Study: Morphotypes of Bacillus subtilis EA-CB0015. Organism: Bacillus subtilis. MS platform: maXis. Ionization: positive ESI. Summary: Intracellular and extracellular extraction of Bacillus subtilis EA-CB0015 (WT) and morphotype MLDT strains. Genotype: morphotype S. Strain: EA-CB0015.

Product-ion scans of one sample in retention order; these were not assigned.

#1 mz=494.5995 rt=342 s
102.0588: 5, 176.9916: 23, 195.0030: 100, 196.0034: 5, 269.0396: 9,
299.2547: 56, 300.2586: 10, 401.2081: 13, 419.2103: 4

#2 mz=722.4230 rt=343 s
102.0597: 23, 115.0899: 50, 187.1459: 19, 198.1247: 29, 226.1182: 100,
227.1233: 11, 231.0977: 23, 268.2617: 24, 309.1562: 14, 327.1665: 16,
370.2922: 21, 398.2877: 37, 558.2926: 13, 722.4208: 14

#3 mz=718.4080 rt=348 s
102.0589: 62, 103.0643: 11, 115.0896: 100, 187.1437: 18, 198.1237: 24,
226.1189: 68, 231.0992: 11, 309.1545: 11, 327.1644: 16, 368.2787: 51,
369.2837: 12, 504.3399: 27, 526.2517: 11, 718.4141: 48

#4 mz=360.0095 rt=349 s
102.0966: 12, 132.1068: 29, 195.7822: 9, 231.1370: 11, 255.2251: 10,
256.2593: 29, 257.2556: 14, 298.3102: 100, 299.3122: 64, 342.3411: 14,
343.3438: 15, 358.1477: 10

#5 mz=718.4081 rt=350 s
102.0576: 46, 115.0899: 100, 116.0909: 8, 187.1459: 17, 198.1211: 15,
226.1176: 72, 227.1219: 20, 340.2776: 9, 368.2763: 43, 504.3405: 21,
526.2562: 16, 534.7771: 12, 535.2651: 11, 718.4108: 27

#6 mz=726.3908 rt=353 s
102.0608: 11, 115.0886: 32, 203.1087: 19, 226.1212: 41, 227.1151: 10,
282.2781: 20, 283.2836: 15, 327.1660: 11, 437.1929: 10, 520.7291: 16,
552.5115: 11, 704.3937: 17, 705.3669: 11, 726.3884: 100

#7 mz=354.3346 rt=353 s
95.0917: 2, 102.0949: 3, 106.0897: 5, 109.0695: 1, 204.0275: 1,
208.8669: 1, 292.3006: 1, 310.3067: 1, 311.3189: 2, 336.3230: 20,
337.3276: 4, 354.3338: 100

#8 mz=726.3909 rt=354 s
102.0575: 20, 115.0900: 66, 187.1431: 24, 198.1273: 32, 201.1233: 20,
226.1185: 100, 231.0928: 23, 282.2794: 42, 327.1674: 23, 385.2917: 11,
394.2934: 15, 412.3044: 29, 523.7718: 12, 726.3992: 17

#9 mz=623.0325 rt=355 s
287.9472: 6, 331.9521: 8, 351.9592: 9, 393.9690: 21, 413.9734: 14,
415.9714: 12, 455.9853: 20, 457.9836: 6, 475.9921: 20, 477.9872: 37,
540.0048: 100, 541.0090: 14, 558.0151: 32, 623.0311: 91

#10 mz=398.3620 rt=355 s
102.0974: 6, 109.1061: 5, 149.9875: 4, 336.2696: 5, 336.3253: 100,
337.3285: 23, 380.3375: 6, 398.3583: 89

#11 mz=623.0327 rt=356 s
289.9418: 7, 331.9536: 11, 351.9600: 6, 393.9682: 23, 413.9764: 15,
415.9721: 16, 455.9850: 19, 457.9805: 6, 475.9938: 22, 477.9888: 38,
540.0056: 97, 541.0085: 12, 558.0164: 32, 623.0326: 100

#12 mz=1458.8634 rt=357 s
115.0896: 92, 226.1169: 100, 227.1220: 27, 243.1104: 22, 327.1660: 64,
328.1639: 33, 350.2172: 29, 461.2413: 55, 558.2910: 28, 904.4885: 26,
932.4739: 57, 933.4811: 25, 1046.5571: 26, 1458.8597: 67

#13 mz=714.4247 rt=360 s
102.0591: 31, 115.0897: 57, 187.1443: 14, 198.1246: 26, 226.1180: 100,
227.1202: 13, 231.0970: 30, 309.1546: 11, 327.1652: 16, 382.2936: 44,
383.2947: 14, 558.2914: 13, 575.3196: 19, 714.4222: 12

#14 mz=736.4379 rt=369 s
102.0592: 12, 115.0904: 42, 187.1448: 16, 198.1239: 22, 226.1186: 100,
227.1240: 11, 231.0965: 24, 296.2957: 25, 309.1538: 10, 327.1612: 17,
398.3193: 14, 426.3207: 27, 427.3232: 14, 607.3121: 11

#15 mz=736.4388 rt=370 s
102.0574: 31, 115.0892: 50, 187.1389: 18, 198.1254: 43, 226.1184: 100,
227.1176: 25, 231.0981: 24, 244.1270: 14, 296.2931: 36, 309.1556: 13,
398.3307: 13, 426.3181: 40, 523.7753: 11, 575.3163: 13

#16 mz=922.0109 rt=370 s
111.1275: 2, 130.1088: 3, 298.0767: 3, 318.7841: 2, 396.2048: 3,
577.0620: 3, 621.9418: 2, 742.0325: 3, 922.0168: 100

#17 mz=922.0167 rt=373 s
123.0827: 5, 176.0600: 5, 185.9932: 4, 227.1049: 6, 239.1064: 5,
465.1822: 5, 484.4674: 7, 568.0624: 4, 644.0143: 20, 645.0131: 8,
789.9450: 5, 922.0162: 100

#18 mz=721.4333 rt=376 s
102.0633: 17, 115.0892: 46, 187.1444: 11, 198.1245: 32, 226.1190: 100,
227.1176: 10, 231.1005: 22, 309.1466: 12, 327.1628: 17, 330.1598: 9,
396.3073: 44, 397.3138: 15, 551.4992: 13, 558.2996: 11

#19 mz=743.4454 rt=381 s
102.0595: 32, 115.0888: 60, 187.1401: 13, 195.0047: 47, 198.1282: 20,
201.1162: 13, 226.1179: 100, 227.1221: 17, 310.3102: 50, 311.3176: 12,
327.1708: 12, 330.1661: 16, 394.3257: 17, 440.3396: 26

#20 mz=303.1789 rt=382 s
106.0938: 6, 121.0127: 14, 140.0204: 6, 153.0093: 6, 155.0210: 36,
156.0222: 7, 165.9770: 7, 171.0157: 100, 173.0128: 12, 219.0931: 7,
221.1030: 14, 237.0911: 8, 240.2660: 6, 269.0144: 7

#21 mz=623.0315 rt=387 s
287.9452: 5, 289.9432: 9, 331.9529: 14, 351.9591: 9, 393.9694: 28,
413.9760: 14, 415.9712: 13, 455.9859: 24, 475.9927: 24, 477.9887: 40,
540.0058: 100, 541.0072: 13, 558.0157: 38, 623.0316: 83

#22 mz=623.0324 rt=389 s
289.9410: 10, 331.9521: 16, 351.9579: 11, 393.9684: 25, 413.9751: 16,
415.9727: 18, 455.9859: 21, 457.9842: 9, 475.9926: 25, 477.9889: 43,
540.0048: 100, 541.0081: 12, 558.0153: 34, 623.0314: 86

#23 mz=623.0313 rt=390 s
331.9538: 12, 351.9604: 8, 393.9697: 21, 395.9629: 5, 413.9761: 13,
415.9713: 16, 455.9850: 17, 457.9819: 6, 475.9941: 25, 477.9889: 44,
540.0055: 100, 541.0087: 14, 558.0184: 35, 623.0323: 100

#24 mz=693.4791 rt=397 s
151.1569: 4, 251.2133: 3, 299.2614: 4, 312.0468: 4, 321.1497: 5,
327.2903: 5, 523.4981: 6, 524.4921: 5, 537.4735: 5, 551.5023: 19,
552.5166: 9, 618.9938: 4, 690.1345: 3, 693.4763: 100

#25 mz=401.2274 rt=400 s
102.0977: 12, 149.9890: 4, 340.3548: 100, 341.3588: 21, 384.3730: 9,
401.2279: 15

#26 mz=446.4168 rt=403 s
132.1046: 12, 146.1175: 20, 322.3376: 4, 340.3126: 5, 340.3553: 29,
341.3618: 5, 384.3002: 4, 384.3807: 98, 385.3831: 28, 446.4186: 100

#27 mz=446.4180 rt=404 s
146.1200: 11, 296.3240: 5, 297.3270: 4, 340.3604: 5, 384.3803: 95,
385.3912: 21, 386.3832: 4, 446.4187: 100

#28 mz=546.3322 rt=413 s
263.0459: 11, 319.1078: 35, 320.1053: 9, 375.1713: 100, 376.1763: 19,
401.2219: 5, 431.2280: 24, 432.2388: 6, 487.2945: 9, 509.2761: 4

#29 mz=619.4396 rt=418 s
269.9352: 7, 289.9416: 7, 331.9539: 13, 351.9587: 7, 393.9697: 20,
413.9767: 15, 415.9706: 14, 455.9863: 22, 475.9937: 23, 477.9874: 44,
540.0063: 100, 541.0067: 11, 558.0162: 27, 619.4390: 67

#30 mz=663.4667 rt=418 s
152.1579: 5, 226.2122: 5, 254.2398: 8, 268.2633: 6, 278.1290: 8,
282.2862: 6, 285.2395: 7, 299.2574: 6, 523.4220: 6, 523.4692: 74,
524.4793: 34, 525.4761: 6, 622.0282: 9, 663.4628: 100

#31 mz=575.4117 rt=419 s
161.1372: 1, 181.0905: 1, 219.1746: 7, 238.2523: 1, 259.1662: 1,
300.2472: 1, 300.2891: 16, 339.2173: 1, 354.1549: 1, 392.1945: 1,
425.2115: 2, 497.1878: 1, 507.2783: 1, 575.4119: 100

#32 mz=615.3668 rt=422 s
104.0676: 9, 107.0898: 5, 133.1039: 100, 147.0799: 15, 149.0954: 12,
171.1015: 5, 189.1090: 5, 243.0109: 5

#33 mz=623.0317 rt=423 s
289.9429: 9, 331.9552: 11, 351.9562: 7, 373.9641: 6, 393.9699: 23,
413.9751: 13, 415.9715: 13, 455.9876: 14, 475.9936: 19, 477.9869: 37,
540.0062: 100, 541.0056: 10, 558.0167: 32, 623.0323: 85

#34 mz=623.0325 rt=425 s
289.9417: 8, 331.9550: 15, 351.9572: 10, 393.9698: 20, 413.9770: 15,
415.9710: 12, 455.9856: 25, 457.9838: 7, 475.9937: 24, 477.9871: 37,
540.0053: 100, 541.0043: 14, 558.0161: 35, 623.0320: 87

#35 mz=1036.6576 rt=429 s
201.1215: 33, 227.1753: 52, 229.1174: 41, 245.1849: 52, 342.2000: 34,
352.2105: 35, 441.2688: 71, 465.2965: 100, 483.3099: 32, 578.3842: 41,
596.3865: 30, 685.4492: 81, 686.4524: 39, 1036.6564: 31

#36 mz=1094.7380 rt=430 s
186.1483: 37, 199.1803: 20, 227.1744: 26, 328.1845: 40, 356.2411: 82,
441.2677: 100, 442.2714: 17, 451.3158: 18, 469.3243: 99, 470.3278: 25,
582.4084: 57, 583.4215: 17, 681.4833: 20, 1094.7467: 25

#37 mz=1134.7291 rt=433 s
198.9734: 6, 391.2650: 5, 463.2549: 9, 469.3307: 7, 584.4235: 5,
779.4778: 15, 780.4964: 8, 818.4882: 20, 819.4987: 5, 820.4781: 5,
1039.5952: 5, 1062.6533: 5, 1132.7097: 16, 1134.7312: 100

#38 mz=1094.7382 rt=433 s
186.1487: 26, 199.1830: 28, 227.1759: 25, 328.1877: 45, 356.2406: 80,
357.2383: 20, 441.2685: 100, 442.2722: 30, 469.3259: 63, 582.4181: 49,
583.4115: 25, 681.4767: 25, 1060.5994: 30, 1094.7319: 33

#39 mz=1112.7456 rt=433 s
199.1810: 23, 213.1640: 14, 227.1754: 28, 315.2277: 16, 328.1835: 21,
328.2405: 13, 356.2438: 100, 357.2413: 32, 441.2699: 36, 442.2660: 17,
469.3275: 66, 554.3539: 14, 582.4114: 54, 1094.7242: 13

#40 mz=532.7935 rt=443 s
111.1233: 19, 132.1046: 16, 195.1715: 11, 228.2311: 100, 229.2298: 13,
245.1899: 10, 304.1159: 11, 324.2229: 11, 384.1086: 11, 425.2010: 17,
497.1886: 24, 511.1882: 11, 530.4072: 59, 532.7877: 12

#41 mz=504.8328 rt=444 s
102.0592: 30, 195.1752: 58, 199.1808: 100, 201.1227: 63, 213.1584: 22,
227.1756: 90, 229.1177: 47, 296.1966: 24, 296.2231: 27, 324.2149: 42,
328.1853: 42, 342.2229: 55, 437.3011: 22, 441.2679: 29

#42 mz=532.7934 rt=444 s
195.1759: 11, 228.2325: 100, 229.2382: 20, 245.1942: 5, 264.0670: 5,
324.2181: 5, 354.1563: 5, 372.1462: 5, 425.2056: 5, 483.2075: 8,
485.1987: 5, 497.1891: 5, 510.2345: 5, 530.4057: 44

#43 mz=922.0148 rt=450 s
183.0060: 5, 198.9560: 4, 221.0645: 5, 229.1171: 5, 244.8439: 6,
249.1145: 4, 256.0737: 5, 288.9240: 4, 342.2013: 6, 439.2094: 5,
512.4721: 5, 537.5074: 5, 573.0717: 5, 922.0217: 100

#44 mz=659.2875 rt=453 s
165.1672: 7, 182.1344: 4, 219.1751: 4, 249.0452: 4, 269.0221: 6,
323.1800: 12, 339.1034: 4, 361.7736: 4, 391.1702: 8, 415.1766: 5,
437.1970: 5, 583.2444: 9, 639.2914: 6, 659.2852: 100

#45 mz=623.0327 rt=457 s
289.9389: 6, 331.9534: 13, 351.9588: 8, 393.9701: 25, 413.9749: 16,
415.9693: 11, 455.9858: 20, 457.9806: 7, 475.9912: 22, 477.9872: 37,
540.0054: 100, 541.0077: 13, 558.0153: 28, 623.0317: 84

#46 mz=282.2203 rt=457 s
134.0984: 77, 135.1013: 6, 210.1272: 10, 211.1343: 14, 282.2192: 100

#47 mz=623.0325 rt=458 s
289.9406: 7, 331.9546: 10, 351.9568: 8, 353.9569: 7, 393.9693: 22,
413.9756: 13, 415.9721: 14, 455.9871: 18, 475.9923: 23, 477.9867: 42,
540.0052: 100, 541.0033: 13, 558.0151: 34, 623.0309: 94

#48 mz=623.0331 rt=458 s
289.9442: 8, 331.9529: 15, 351.9592: 11, 393.9695: 25, 413.9768: 15,
415.9702: 17, 455.9854: 25, 457.9806: 7, 475.9910: 24, 477.9877: 43,
540.0052: 100, 541.0078: 11, 558.0160: 38, 623.0305: 80

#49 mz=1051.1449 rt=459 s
199.1808: 4, 227.1732: 8, 441.2682: 11, 469.3256: 6, 582.4078: 5,
685.4478: 23, 686.4606: 10, 1022.6796: 14, 1023.6801: 7, 1045.6653: 11,
1046.6718: 100, 1047.6716: 73, 1048.6683: 14

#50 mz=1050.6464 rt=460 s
1044.6642: 6, 1045.6674: 70, 1046.6702: 100, 1047.6737: 39, 1048.6689: 10

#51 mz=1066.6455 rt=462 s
260.1606: 6, 293.1039: 5, 299.0544: 6, 566.3309: 5, 685.4035: 5,
685.4471: 5, 702.5294: 5, 747.3891: 5, 1044.6488: 6, 1048.6093: 5,
1048.6809: 5, 1062.6552: 9, 1064.6384: 7, 1066.6508: 100

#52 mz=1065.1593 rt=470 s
328.1776: 7, 360.2123: 5, 465.3320: 7, 685.4532: 11, 686.4711: 9,
708.4326: 5, 1022.6829: 9, 1036.7008: 14, 1048.5985: 5, 1059.6874: 22,
1060.6780: 100, 1061.6913: 56, 1062.6743: 15, 1063.6592: 6

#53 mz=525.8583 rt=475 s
105.0755: 13, 133.1019: 31, 199.1803: 85, 201.1247: 32, 227.1757: 100,
229.1192: 49, 245.1816: 14, 256.2619: 16, 342.2016: 49, 352.2460: 33,
370.2519: 22, 409.2865: 13, 455.2818: 45, 523.4757: 18

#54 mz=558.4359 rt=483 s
256.2622: 100, 257.2658: 15, 558.4351: 29

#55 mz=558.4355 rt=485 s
256.2624: 100, 257.2651: 17, 558.4352: 32

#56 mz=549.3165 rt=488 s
97.1074: 6, 109.1073: 12, 123.0902: 6, 123.1257: 6, 179.1082: 6,
207.2126: 4, 314.1059: 5, 337.1730: 6, 371.2279: 5, 401.2235: 18,
402.2170: 9, 427.1549: 6, 494.0116: 5, 549.3169: 100

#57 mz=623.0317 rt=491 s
287.9470: 5, 289.9418: 7, 331.9549: 11, 351.9572: 11, 393.9691: 25,
413.9755: 11, 415.9713: 14, 455.9863: 19, 475.9927: 19, 477.9873: 36,
540.0056: 100, 541.0099: 9, 558.0163: 30, 623.0320: 81

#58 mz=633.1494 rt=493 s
223.0597: 23, 225.0614: 12, 226.0508: 8, 227.0390: 8, 285.0119: 22,
287.0058: 8, 299.0572: 17, 301.0605: 10, 355.0711: 14, 356.0700: 19,
357.0674: 25, 358.0698: 10, 359.0352: 11, 633.1509: 100

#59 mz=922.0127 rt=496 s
198.9684: 5, 211.2263: 5, 254.8797: 5, 277.0795: 6, 347.9800: 6,
355.0658: 5, 355.1890: 5, 447.0716: 5, 481.0863: 6, 523.4683: 7,
538.4940: 6, 789.9855: 16, 920.1435: 5, 922.0142: 100

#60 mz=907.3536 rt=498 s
119.0884: 1, 485.1799: 1, 515.1904: 1, 649.1984: 1, 650.2111: 1,
690.2685: 1, 739.4630: 1, 767.2961: 1, 768.2862: 1, 808.3414: 1,
885.3804: 1, 886.3699: 3, 887.3797: 2, 907.3539: 100

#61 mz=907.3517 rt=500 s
119.0883: 3, 198.9752: 4, 284.8126: 4, 295.1711: 3, 456.1070: 4,
461.2355: 4, 537.4868: 4, 553.4924: 3, 587.0875: 3, 739.4504: 7,
741.4625: 4, 768.2806: 3, 887.3882: 3, 907.3536: 100

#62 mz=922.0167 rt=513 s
151.1513: 8, 153.0909: 5, 198.9769: 8, 202.9435: 5, 353.1594: 6,
388.1507: 6, 437.0183: 5, 523.4876: 4, 537.4932: 12, 544.0959: 5,
551.4956: 5, 753.4772: 8, 804.4084: 5, 922.0141: 100

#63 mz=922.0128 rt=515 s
125.1385: 8, 135.0799: 7, 198.9722: 9, 207.2075: 6, 221.1516: 6,
269.9054: 5, 277.0958: 5, 494.9550: 6, 523.4664: 7, 537.4861: 7,
595.3995: 6, 722.4474: 6, 753.4719: 8, 922.0173: 100

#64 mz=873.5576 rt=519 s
149.0627: 4, 233.0354: 3, 248.8659: 3, 261.1308: 3, 285.2520: 3,
286.1382: 3, 365.0952: 3, 523.4864: 4, 631.3318: 7, 645.3594: 6,
646.3690: 5, 701.4609: 3, 708.1765: 4, 873.5571: 100

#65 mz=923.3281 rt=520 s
531.1729: 75, 532.1769: 18, 533.1691: 6, 902.3463: 5, 923.3303: 100

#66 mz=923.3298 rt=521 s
155.1498: 3, 209.0794: 3, 269.1737: 3, 275.0855: 3, 531.1702: 64,
532.1769: 26, 533.1721: 8, 537.4855: 4, 637.3566: 3, 753.4550: 4,
753.5055: 4, 754.4601: 4, 789.9916: 3, 923.3323: 100

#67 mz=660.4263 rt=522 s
125.1004: 9, 133.1038: 100, 134.1082: 29, 147.0818: 64, 148.0847: 12,
149.0990: 39, 155.1063: 14, 171.1072: 11, 187.1101: 15, 197.0861: 14,
255.1714: 14, 319.1943: 19, 523.4651: 17, 658.4437: 11

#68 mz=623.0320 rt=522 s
289.9429: 11, 331.9520: 11, 351.9595: 13, 393.9709: 26, 413.9753: 19,
415.9686: 18, 455.9863: 23, 457.9827: 7, 475.9922: 26, 477.9876: 43,
540.0046: 100, 541.0099: 15, 558.0161: 33, 623.0317: 94

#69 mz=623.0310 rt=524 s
291.9380: 7, 331.9557: 10, 351.9578: 10, 393.9708: 21, 413.9773: 15,
415.9733: 13, 455.9868: 16, 457.9817: 7, 475.9942: 25, 477.9883: 33,
540.0062: 100, 541.0072: 11, 558.0159: 33, 623.0325: 86

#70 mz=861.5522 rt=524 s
163.1102: 11, 205.1288: 9, 267.1208: 14, 415.1747: 100, 416.1760: 25,
471.2372: 89, 472.2336: 18, 527.2982: 62, 528.3069: 11, 537.4809: 8,
563.2224: 16, 619.2827: 18, 675.3519: 9, 859.1944: 13

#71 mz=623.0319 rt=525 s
289.9432: 9, 331.9514: 12, 351.9585: 11, 393.9679: 28, 413.9784: 13,
415.9744: 13, 455.9868: 20, 457.9818: 6, 475.9923: 24, 477.9892: 45,
540.0043: 100, 541.0077: 15, 558.0155: 30, 623.0327: 93

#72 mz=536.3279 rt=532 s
147.1213: 5, 253.0414: 79, 254.0458: 7, 271.0482: 8, 282.2772: 6,
309.1035: 100, 310.1075: 14, 327.1128: 5, 365.1659: 73, 366.1673: 17,
421.2260: 6

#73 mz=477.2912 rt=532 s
147.1183: 5, 177.0114: 5, 253.0408: 100, 254.0461: 9, 309.1038: 41,
310.1101: 5, 365.1598: 15

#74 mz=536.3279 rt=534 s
253.0430: 65, 271.0478: 6, 281.2890: 7, 282.2738: 31, 283.2792: 7,
309.1050: 100, 310.0777: 8, 310.1086: 20, 327.1187: 10, 363.1624: 6,
365.1687: 76, 366.1647: 12, 383.1735: 9, 421.2267: 22

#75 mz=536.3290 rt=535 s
109.1046: 11, 147.1088: 6, 253.0414: 100, 254.0480: 15, 282.2807: 51,
283.2838: 6, 299.3111: 6, 309.1032: 96, 310.1054: 18, 365.1677: 58,
366.1680: 22, 383.1892: 7, 421.2257: 14, 426.7901: 6

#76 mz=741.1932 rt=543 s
149.0487: 19, 167.0575: 83, 195.0007: 68, 198.9735: 45, 225.0419: 46,
281.0493: 17, 299.0601: 100, 300.0611: 22, 344.9691: 20, 359.0286: 73,
415.0380: 38, 523.4680: 18, 551.5002: 23, 739.4459: 34

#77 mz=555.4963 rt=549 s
95.0882: 8, 97.1084: 10, 109.1048: 16, 137.1359: 7, 243.2377: 9,
285.2408: 12, 286.2468: 8, 299.2568: 100, 300.2625: 21, 313.2712: 83,
314.2745: 24, 327.2845: 19, 537.4849: 15, 538.4868: 11

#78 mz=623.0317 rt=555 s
289.9429: 7, 331.9518: 11, 351.9585: 12, 393.9687: 26, 413.9759: 16,
415.9702: 15, 455.9848: 26, 457.9791: 7, 475.9899: 26, 477.9896: 38,
540.0057: 97, 541.0084: 10, 558.0159: 42, 623.0309: 100

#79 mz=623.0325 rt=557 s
290.9246: 7, 331.9514: 13, 351.9596: 10, 353.9540: 9, 393.9705: 25,
413.9762: 17, 415.9738: 15, 455.9873: 22, 475.9893: 25, 477.9889: 47,
540.0049: 100, 541.0071: 12, 558.0186: 33, 623.0317: 81

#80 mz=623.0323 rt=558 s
289.9420: 9, 331.9514: 10, 351.9575: 8, 353.9543: 6, 393.9685: 22,
413.9744: 13, 415.9717: 14, 455.9840: 29, 475.9897: 23, 477.9882: 43,
540.0039: 99, 541.0090: 14, 558.0170: 35, 623.0311: 100

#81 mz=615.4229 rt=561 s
97.0466: 5, 120.0695: 8, 140.0696: 5, 177.0517: 22, 231.0481: 5,
245.1101: 25, 263.1278: 11, 363.1447: 8, 393.2979: 30, 394.2959: 17,
395.2961: 5, 409.2953: 7, 448.2368: 5, 615.4232: 100

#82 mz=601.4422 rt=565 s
124.0897: 8, 132.9800: 6, 267.1223: 5, 277.1468: 6, 289.2562: 6,
290.2582: 6, 312.0156: 6, 534.1703: 8, 543.3541: 8, 555.4229: 5,
557.4449: 6, 599.3610: 8, 599.4260: 45, 601.4431: 100

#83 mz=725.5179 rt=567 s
127.0366: 8, 145.0558: 9, 285.2371: 8, 469.2784: 23, 470.2747: 9,
483.2921: 9, 495.2629: 9, 497.3017: 17, 537.4864: 12, 551.5037: 23,
552.4998: 14, 647.4382: 8, 685.4225: 8, 725.5206: 100

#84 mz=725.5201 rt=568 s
216.9912: 8, 239.2297: 12, 240.2407: 8, 469.2726: 26, 470.2760: 14,
495.2629: 11, 497.3074: 12, 537.4877: 14, 538.4948: 9, 551.5000: 58,
552.5133: 15, 647.4149: 14, 685.4344: 17, 725.5205: 100

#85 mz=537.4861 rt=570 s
165.0916: 12, 209.1182: 11, 253.0429: 18, 281.3019: 21, 282.2798: 100,
283.2845: 18, 299.3047: 22, 318.7971: 12, 336.7976: 15, 354.8133: 15,
363.7862: 11, 365.1639: 17, 366.1747: 12, 381.7975: 14

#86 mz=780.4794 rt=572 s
198.9753: 5, 344.1399: 7, 345.1515: 3, 400.2043: 5, 456.2263: 3,
462.1800: 5, 475.2510: 3, 490.2408: 3, 565.5127: 5, 593.5483: 3,
725.5167: 5, 726.5344: 4, 734.4736: 3, 780.4786: 100

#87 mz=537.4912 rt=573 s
237.1115: 12, 253.0524: 18, 281.3008: 9, 282.2786: 100, 283.2829: 40,
299.3103: 11, 309.1031: 25, 336.8007: 11, 354.8159: 8, 366.1693: 19,
381.7950: 14, 426.8009: 15, 427.7955: 10, 453.7754: 16

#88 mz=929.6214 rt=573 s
165.1268: 4, 177.0906: 3, 189.1021: 3, 194.9999: 11, 238.1143: 4,
314.2873: 3, 355.0637: 3, 407.2749: 3, 601.0661: 4, 645.3448: 7,
659.3632: 4, 660.3721: 4, 687.3857: 6, 929.6230: 100

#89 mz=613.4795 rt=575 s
191.1153: 1, 281.0908: 1, 281.1303: 1, 282.2685: 1, 310.3109: 1,
361.1973: 3, 471.3426: 3, 516.4275: 1, 541.4561: 2, 542.4647: 1,
569.4827: 2, 570.5000: 1, 611.3594: 1, 613.4790: 100

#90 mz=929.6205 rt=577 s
121.1060: 2, 172.1137: 2, 176.9938: 2, 190.8929: 2, 194.9991: 7,
260.1352: 2, 299.2536: 5, 300.2587: 2, 341.3035: 3, 566.5169: 2,
645.3370: 15, 646.3590: 3, 687.3866: 3, 929.6227: 100

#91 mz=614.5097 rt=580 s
101.0729: 4, 205.2015: 4, 219.1723: 22, 227.1416: 4, 259.1687: 5,
282.2692: 4, 336.1147: 5, 337.1273: 4, 362.2303: 6, 388.1569: 3,
552.2900: 4, 557.4229: 4, 612.5175: 3, 614.5137: 100
